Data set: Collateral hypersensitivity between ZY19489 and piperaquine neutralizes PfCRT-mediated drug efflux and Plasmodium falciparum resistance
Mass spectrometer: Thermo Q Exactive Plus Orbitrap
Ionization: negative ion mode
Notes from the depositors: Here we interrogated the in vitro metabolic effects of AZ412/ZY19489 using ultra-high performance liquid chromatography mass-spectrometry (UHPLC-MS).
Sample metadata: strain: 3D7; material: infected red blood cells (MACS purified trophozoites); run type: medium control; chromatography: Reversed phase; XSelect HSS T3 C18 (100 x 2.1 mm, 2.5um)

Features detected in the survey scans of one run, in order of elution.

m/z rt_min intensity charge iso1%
400.235 18.37 9.0e4 1 22
413.308 18.37 8.7e4 - -
553.351 18.37 8.2e4 - -
508.340 18.37 6.2e4 - -
483.309 18.37 5.9e4 - -
481.293 18.37 5.6e4 - -
441.299 18.37 5.6e4 - -
443.315 18.38 3.6e5 1 25
471.309 18.38 3.5e5 1 26
330.178 18.38 2.5e5 - -
485.325 18.38 1.8e5 1 30
524.372 18.38 1.3e5 - -
509.361 18.38 1.2e5 1 23
529.350 18.38 1.0e5 1 27
374.178 18.38 7.1e4 - -
526.388 18.39 1.5e5 1 31
482.361 18.39 9.9e4 1 35
537.356 18.39 7.9e4 - -
452.268 18.40 2.9e5 1 25
470.325 18.40 2.0e5 1 28
451.320 18.40 1.6e5 1 32
538.351 18.40 8.3e4 1 38
334.166 18.40 5.6e4 - -
434.304 18.41 3.3e5 1 24
495.346 18.41 2.0e5 1 28
510.393 18.41 1.0e5 1 32
512.372 18.41 7.6e4 - -
538.388 18.41 6.9e4 1 32
427.283 18.41 5.6e4 - -
274.167 18.42 4.2e5 1 15
399.361 18.42 1.0e5 1 26
303.193 18.42 9.7e4 - -
481.330 18.43 1.5e5 1 25
489.296 18.43 1.1e5 1 29
364.197 18.43 8.7e4 - -
338.271 18.44 2.7e5 1 22
483.346 18.45 9.9e4 - -
524.344 18.45 9.9e4 - -
255.172 18.45 8.5e4 - -
555.331 18.45 7.8e4 1 31
555.367 18.45 6.3e4 - -
322.165 18.45 5.8e4 - -
345.190 18.46 3.3e5 1 13
430.205 18.46 5.7e4 - -
402.213 18.47 3.3e5 1 17
401.216 18.47 1.7e5 1 16
593.383 18.47 1.6e5 1 33
455.351 18.47 9.1e4 1 27
441.335 18.48 3.1e5 1 26
295.204 18.48 2.1e5 1 17
278.154 18.48 1.7e5 1 13
522.356 18.48 1.1e5 1 28
319.217 18.48 5.9e4 - -
271.167 18.48 5.8e4 - -
331.180 18.49 2.2e5 1 13
390.286 18.49 1.8e5 1 29
328.287 18.49 1.4e5 1 19
301.214 18.49 1.3e5 1 18
250.159 18.49 1.2e5 - -
353.050 18.49 9.9e4 - -
321.196 18.49 9.8e4 - -
389.289 18.49 9.1e4 - -
525.410 18.49 8.4e4 1 30
252.198 18.49 8.2e4 - -
358.278 18.49 7.7e4 - -
481.311 18.50 1.7e5 1 27
453.444 18.50 1.4e5 1 31
277.170 18.50 7.8e4 - -
495.419 18.50 7.2e4 - -
406.281 18.50 6.6e4 - -
294.133 18.50 5.9e4 - -
334.234 18.50 5.8e4 - -
369.277 18.51 1.4e5 1 20
306.185 18.51 1.2e5 - -
310.167 18.51 9.3e4 - -
290.135 18.51 9.1e4 - -
261.138 18.51 8.0e4 - -
293.165 18.51 6.0e4 - -
302.154 18.51 5.7e4 - -
353.282 18.52 4.6e5 1 21
277.134 18.52 2.2e5 1 13
468.310 18.52 2.1e5 1 24
260.151 18.52 1.2e5 - -
340.287 18.52 8.0e4 - -
313.178 18.52 5.8e4 - -
301.178 18.53 4.2e5 1 15
293.188 18.53 1.1e5 - -
304.178 18.53 9.6e4 - -
285.183 18.53 8.3e4 - -
385.183 18.53 7.1e4 - -
452.315 18.53 6.7e4 - -
386.179 18.53 6.6e4 - -
344.168 18.53 6.3e4 - -
267.172 18.53 5.9e4 - -
251.177 18.54 1.6e5 - -
354.266 18.54 1.3e5 1 22
536.372 18.54 1.2e5 1 33
400.308 18.54 5.6e4 - -
345.196 18.55 3.6e5 1 19
282.949 18.55 1.7e5 - -
262.182 18.55 1.0e5 - -
509.325 18.57 1.6e5 1 26
296.224 18.57 5.8e4 - -
298.168 18.58 2.0e5 1 16
475.281 18.59 3.4e5 1 27
352.178 18.59 1.1e5 1 23
438.288 18.59 7.9e4 - -
333.155 18.60 2.2e5 - -
454.283 18.60 2.0e5 1 25
445.322 18.60 9.2e4 1 28
332.159 18.60 8.5e4 - -
296.152 18.60 7.1e4 - -
455.314 18.61 4.8e5 1 25
335.170 18.61 3.5e5 - -
523.341 18.61 2.0e5 1 37
334.175 18.61 1.9e5 - -
456.299 18.61 1.3e5 1 29
256.193 18.61 1.0e5 - -
595.399 18.61 1.0e5 1 39
279.149 18.61 8.6e4 - -
454.330 18.61 6.2e4 - -
266.141 18.62 2.6e5 1 17
470.325 18.62 1.7e5 1 23
333.190 18.62 7.1e4 - -
547.338 18.62 5.9e4 - -
429.335 18.62 5.6e4 - -
525.356 18.63 4.8e5 1 30
528.356 18.63 2.8e5 1 31
349.197 18.63 1.0e5 - -
542.382 18.63 1.0e5 1 27
526.341 18.63 6.9e4 - -
597.414 18.64 4.9e5 1 33
403.232 18.64 3.5e5 1 14
491.351 18.64 1.4e5 1 28
534.309 18.64 1.2e5 1 32
361.199 18.64 1.2e5 - -
298.194 18.64 1.1e5 - -
527.372 18.64 9.4e4 1 33
298.212 18.64 9.3e4 - -
439.356 18.64 7.2e4 - -
541.388 18.64 5.7e4 - -
343.133 18.65 3.0e5 1 19
326.216 18.65 1.9e5 1 19
351.267 18.65 1.6e5 1 17
368.318 18.65 1.2e5 1 23
606.367 18.65 9.4e4 1 29
298.196 18.65 9.2e4 - -
432.221 18.65 6.4e4 - -
567.404 18.65 5.7e4 - -
270.208 18.66 2.5e5 1 15
406.244 18.66 1.0e5 - -
369.226 18.66 8.4e4 - -
428.315 18.67 3.1e5 1 22
374.218 18.67 1.3e5 - -
294.245 18.67 9.1e4 - -
289.088 18.67 6.5e4 - -
373.221 18.67 5.8e4 - -
425.340 18.68 2.3e5 1 24
250.182 18.68 1.3e5 - -
352.214 18.68 1.2e5 1 23
367.298 18.69 4.9e5 1 23
457.403 18.70 8.9e4 1 29
354.194 18.70 8.5e4 - -
415.356 18.70 8.3e4 1 25
331.225 18.70 6.2e4 - -
356.209 18.71 5.7e5 1 20
332.166 18.71 2.1e5 1 19
349.191 18.71 8.4e4 - -
305.050 18.72 5.8e4 - -
342.194 18.73 1.5e5 1 19
285.183 18.73 8.1e4 - -
470.398 18.73 7.2e4 1 29
256.156 18.74 4.3e5 1 15
319.217 18.74 2.3e5 1 18
509.361 18.74 2.1e5 1 30
337.288 18.74 2.0e5 1 20
469.366 18.74 1.7e5 - -
510.393 18.74 6.0e4 - -
320.182 18.75 1.3e5 - -
328.178 18.75 9.2e4 - -
409.345 18.75 7.2e4 - -
319.189 18.75 6.2e4 - -
396.219 18.76 6.5e4 - -
254.177 18.77 5.6e5 1 14
252.198 18.77 2.4e5 1 17
347.212 18.77 1.6e5 1 19
348.202 18.77 1.5e5 1 32
362.199 18.77 1.1e5 1 24
267.209 18.77 1.1e5 1 18
347.206 18.77 7.6e4 - -
267.181 18.77 7.4e4 - -
313.251 18.77 7.0e4 - -
288.175 18.78 6.3e4 - -
284.151 18.79 2.3e5 1 14
294.209 18.80 1.7e5 1 17
299.199 18.80 1.4e5 - -
250.146 18.80 1.1e5 - -
330.194 18.81 8.7e4 - -
253.145 18.81 7.2e4 - -
305.188 18.81 6.4e4 - -
